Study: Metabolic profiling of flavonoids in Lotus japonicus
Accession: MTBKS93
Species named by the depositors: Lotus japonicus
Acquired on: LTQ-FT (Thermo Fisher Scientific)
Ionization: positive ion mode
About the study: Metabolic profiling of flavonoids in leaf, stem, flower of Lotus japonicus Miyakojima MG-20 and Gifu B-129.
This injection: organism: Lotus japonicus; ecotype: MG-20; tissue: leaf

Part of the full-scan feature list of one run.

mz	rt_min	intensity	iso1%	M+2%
1111.879	39.50	3.5e4	-	-
865.574	39.50	2.4e4	-	-
778.816	39.51	5.8e4	-	-
284.208	39.51	3.2e4	-	-
1112.451	39.51	1.8e4	-	-
865.240	39.53	6.8e4	-	-
384.119	39.53	2.6e4	-	-
272.192	39.55	7.9e4	-	-
250.210	39.55	5.5e4	-	-
972.768	39.55	3.4e4	-	-
1112.022	39.55	3.3e4	-	-
791.200	39.55	1.6e4	-	-
972.642	39.55	1.6e4	-	-
973.019	39.56	8.6e4	-	-
811.924	39.56	3.4e4	-	-
689.284	39.56	3.1e4	34	-
252.218	39.60	9.0e4	-	-
271.185	39.65	2.8e4	-	-
377.043	39.67	8.6e4	-	-
272.192	39.67	8.0e4	6	-
267.237	39.67	3.5e4	-	-
453.177	39.73	9.4e4	24	-
305.158	39.73	2.8e4	-	-
294.260	39.74	1.8e4	30	-
250.210	39.76	4.7e4	-	-
706.332	39.81	4.9e4	35	-
728.314	39.81	2.2e4	29	-
294.261	39.81	2.0e4	27	29
252.218	39.82	9.3e4	-	-
295.268	39.82	7.1e4	8	-
480.986	39.84	1.7e4	-	-
705.204	39.87	3.2e4	36	-
521.168	39.89	6.9e4	24	-
700.248	39.89	4.6e4	37	-
683.222	39.89	2.3e4	37	-
433.049	39.93	2.4e4	-	-
435.046	39.93	1.6e4	-	-
393.117	39.95	1.0e5	16	-
627.289	39.95	2.8e4	-	-
741.264	39.95	1.6e4	-	-
353.125	39.97	2.3e4	-	-
644.315	39.97	2.0e4	-	-
649.271	39.97	1.8e4	-	-
1118.731	39.97	1.7e4	-	-
300.203	39.98	1.8e4	-	-
272.192	39.99	7.9e4	-	-
384.131	39.99	2.1e4	-	-
633.242	40.01	3.7e4	31	-
414.018	40.01	2.8e4	-	-
289.166	40.01	2.0e4	-	-
250.210	40.04	5.3e4	-	-
650.268	40.04	1.8e4	-	-
271.185	40.06	2.6e4	-	-
667.301	40.07	4.4e4	39	-
607.205	40.07	3.1e4	32	-
305.159	40.07	2.2e4	-	-
965.957	40.07	1.7e4	-	-
294.261	40.14	1.8e4	-	-
416.015	40.14	1.7e4	-	-
252.218	40.15	8.4e4	-	-
563.179	40.17	2.4e4	-	-
756.369	40.23	3.8e4	48	-
295.268	40.25	6.6e4	-	-
250.210	40.25	4.7e4	-	-
305.158	40.25	2.5e4	-	-
633.182	40.26	1.6e4	-	-
252.218	40.28	8.5e4	-	-
611.200	40.28	3.3e4	33	-
628.227	40.28	2.9e4	-	-
261.132	40.29	3.0e4	-	-
1100.343	40.31	6.9e4	56	21
305.158	40.31	2.8e4	-	-
371.133	40.34	6.5e4	20	-
331.140	40.34	1.6e4	-	-
366.177	40.35	6.9e4	16	-
250.210	40.35	4.8e4	-	-
411.065	40.35	2.3e4	-	-
1124.773	40.37	1.8e4	-	-
1124.572	40.38	2.0e4	-	-
284.208	40.40	3.3e4	-	-
715.342	40.40	1.6e4	45	-
977.511	40.43	1.6e4	-	-
681.301	40.45	1.9e4	-	-
1023.341	40.45	1.7e4	63	-
272.192	40.48	7.9e4	-	-
271.185	40.49	2.6e4	-	-
252.218	40.52	7.9e4	-	-
284.208	40.59	3.6e4	-	-
284.208	40.62	3.2e4	-	-
376.034	40.62	2.9e4	-	-
250.210	40.65	4.8e4	-	-
271.185	40.65	2.8e4	-	-
665.285	40.68	2.9e4	42	-
252.218	40.71	8.6e4	-	-
609.269	40.71	1.9e4	-	-
272.192	40.75	7.5e4	-	-
250.210	40.75	4.7e4	-	-
271.185	40.75	2.7e4	-	-
261.132	40.76	3.0e4	-	-
577.150	40.79	2.7e4	-	-
